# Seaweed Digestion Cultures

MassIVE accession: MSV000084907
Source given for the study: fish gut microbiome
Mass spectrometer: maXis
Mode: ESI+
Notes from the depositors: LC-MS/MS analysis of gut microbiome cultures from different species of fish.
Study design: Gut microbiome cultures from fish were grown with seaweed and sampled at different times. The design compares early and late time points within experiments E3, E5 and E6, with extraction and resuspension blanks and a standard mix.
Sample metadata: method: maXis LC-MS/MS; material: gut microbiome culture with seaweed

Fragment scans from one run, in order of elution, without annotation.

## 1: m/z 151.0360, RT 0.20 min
82.014[21]|86.994[99]|
87.995[11]|88.994[8]|
96.989[61]|97.989[7]|
98.988[8]|105.004[30]|
110.010[100]|111.011[16]|
112.008[11]|128.020[59]|
129.022[10]|146.030[6]

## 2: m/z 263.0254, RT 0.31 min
84.960[13]|98.976[100]|
122.004[15]|125.011[12]|
131.007[18]|136.930[26]|
143.018[15]|149.019[13]|
152.016[12]|154.967[14]|
161.022[19]|170.029[21]|
172.940[13]|205.056[12]

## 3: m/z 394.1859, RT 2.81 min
86.097[10]|114.104[28]|
122.001[5]|149.996[7]|
156.114[12]|168.006[18]|
170.005[5]|190.064[10]|
227.187[11]|236.069[41]|
238.067[12]|244.214[100]|
245.217[12]|394.185[34]

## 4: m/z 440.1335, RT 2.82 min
86.099[5]|114.104[16]|
156.114[9]|165.951[7]|
211.958[15]|213.958[9]|
227.186[18]|244.215[100]|
245.219[22]|266.194[8]|
280.020[18]|282.015[25]|
438.134[23]|440.137[18]

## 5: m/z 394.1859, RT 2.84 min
86.098[10]|114.103[34]|
122.002[8]|149.995[7]|
156.114[12]|162.069[5]|
168.007[18]|190.064[11]|
227.187[11]|236.069[45]|
238.067[11]|244.214[100]|
245.217[11]|394.186[30]

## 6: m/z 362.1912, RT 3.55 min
89.060[39]|133.084[39]|
362.195[100]

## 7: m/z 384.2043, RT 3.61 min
133.087[13]|259.080[10]|
277.101[11]|384.204[100]

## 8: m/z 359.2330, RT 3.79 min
228.139[5]|237.143[7]|
246.152[5]|259.139[3]|
287.188[3]|323.212[5]|
323.715[3]|332.218[18]|
332.718[5]|341.223[37]|
341.727[13]|350.228[59]|
350.732[20]|359.232[100]

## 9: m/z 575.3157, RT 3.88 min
89.059[9]|133.088[7]|
333.063[5]|393.215[4]|
437.234[5]|449.235[4]|
481.268[7]|572.038[5]|
572.311[11]|572.810[9]|
575.315[100]

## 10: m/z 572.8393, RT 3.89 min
82.946[43]|87.043[59]|
89.062[100]|133.086[62]|
177.114[51]|305.166[38]|
333.063[78]|349.182[51]|
393.205[48]|481.260[52]|
525.285[47]

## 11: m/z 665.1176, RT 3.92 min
241.100[4]|311.081[9]|
333.062[36]|334.066[5]|
353.155[6]|355.045[100]|
356.048[11]|357.044[4]|
357.174[6]|622.035[5]|
645.105[4]

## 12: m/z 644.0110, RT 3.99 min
641.353[100]|641.855[70]|
642.361[18]|644.008[8]

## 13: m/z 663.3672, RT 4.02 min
89.060[4]|133.086[11]|
177.112[7]|437.228[6]|
481.265[4]|525.287[6]|
569.310[5]|613.346[4]|
622.033[3]|625.338[3]|
660.359[7]|660.857[5]|
661.358[4]|663.368[100]

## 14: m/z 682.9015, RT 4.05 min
89.062[77]|131.071[24]|
133.086[100]|144.076[21]|
145.088[34]|177.111[37]|
221.140[19]|437.225[23]|
481.268[20]|493.248[20]|
525.288[50]|569.313[45]

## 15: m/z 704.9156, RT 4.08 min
89.060[82]|133.088[100]|
177.110[67]|437.233[35]|
525.290[48]|537.299[37]|
569.324[32]|622.034[50]|
644.016[72]|657.355[42]

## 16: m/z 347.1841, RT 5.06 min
329.170[5]|347.184[100]

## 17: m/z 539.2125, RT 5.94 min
86.099[6]|104.107[29]|
123.042[3]|125.000[10]|
181.082[2]|184.074[100]|
185.078[4]|195.063[8]|
237.111[4]|258.112[4]|
281.097[16]|282.101[6]|
367.140[8]|539.209[17]

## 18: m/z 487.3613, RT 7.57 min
80.950[2]|128.954[1]|
138.907[2]|163.079[1]|
209.075[1]|263.048[8]|
264.049[1]|319.110[19]|
320.116[3]|375.174[22]|
376.176[6]|393.183[1]|
431.231[2]|487.361[100]

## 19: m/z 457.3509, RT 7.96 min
123.042[4]|197.084[2]|
221.121[2]|293.147[2]|
457.350[100]

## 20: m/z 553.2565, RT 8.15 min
123.040[10]|137.059[5]|
195.101[4]|237.110[8]|
251.127[4]|293.136[3]|
335.182[5]|419.186[7]|
550.629[5]|551.624[4]|
553.257[100]

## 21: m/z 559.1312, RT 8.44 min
97.071[2]|123.041[5]|
137.058[2]|153.092[2]|
165.057[2]|209.077[2]|
216.923[3]|223.092[3]|
235.129[2]|307.152[2]|
357.069[3]|557.304[2]|
557.419[3]|559.131[100]

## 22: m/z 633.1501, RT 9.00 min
123.046[1]|158.967[1]|
184.890[1]|197.082[1]|
223.062[1]|225.063[1]|
268.995[1]|281.051[1]|
283.054[1]|300.064[1]|
355.074[1]|357.068[2]|
631.448[1]|633.150[100]

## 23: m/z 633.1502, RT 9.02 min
123.041[3]|128.953[1]|
181.084[1]|195.098[1]|
197.077[2]|223.066[1]|
283.051[1]|295.153[1]|
300.061[1]|301.068[1]|
357.065[1]|358.072[1]|
631.467[1]|633.150[100]

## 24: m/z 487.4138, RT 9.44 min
80.950[10]|123.042[11]|
137.059[18]|158.964[12]|
181.084[12]|184.889[19]|
197.079[12]|209.076[19]|
216.920[12]|237.110[10]|
267.123[9]|485.232[9]|
485.396[22]|487.412[100]

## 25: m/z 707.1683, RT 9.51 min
123.042[1]|179.105[1]|
181.084[1]|195.099[1]|
197.080[1]|223.063[1]|
223.097[1]|237.116[1]|
249.112[1]|299.058[1]|
343.020[1]|355.065[1]|
357.067[1]|707.168[100]

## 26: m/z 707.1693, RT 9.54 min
123.042[11]|179.068[10]|
181.083[16]|197.079[13]|
211.093[10]|237.108[8]|
251.123[11]|307.149[9]|
323.148[8]|367.168[8]|
381.191[8]|705.364[9]|
705.467[9]|707.172[100]

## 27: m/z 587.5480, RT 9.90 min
123.042[8]|137.058[4]|
181.085[3]|193.082[4]|
195.098[4]|197.078[4]|
209.078[3]|216.924[3]|
251.124[4]|253.106[3]|
295.151[3]|529.456[5]|
585.484[13]|587.548[100]

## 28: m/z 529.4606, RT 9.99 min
80.948[4]|123.043[7]|
137.058[4]|181.083[5]|
193.083[3]|195.097[4]|
197.079[6]|209.078[5]|
211.098[3]|216.922[3]|
223.092[3]|267.118[5]|
527.443[11]|529.460[100]

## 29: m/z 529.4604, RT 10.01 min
80.949[8]|123.042[20]|
165.053[9]|179.069[13]|
195.100[9]|197.080[12]|
200.952[8]|209.079[13]|
221.115[8]|237.110[11]|
239.091[7]|271.118[7]|
527.440[13]|529.458[100]

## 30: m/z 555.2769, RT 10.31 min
123.042[100]|137.057[46]|
181.082[45]|193.085[34]|
195.099[38]|209.079[49]|
237.111[69]|251.125[68]|
253.104[33]|293.133[28]|
295.155[44]|311.146[30]|
552.637[39]|553.280[65]
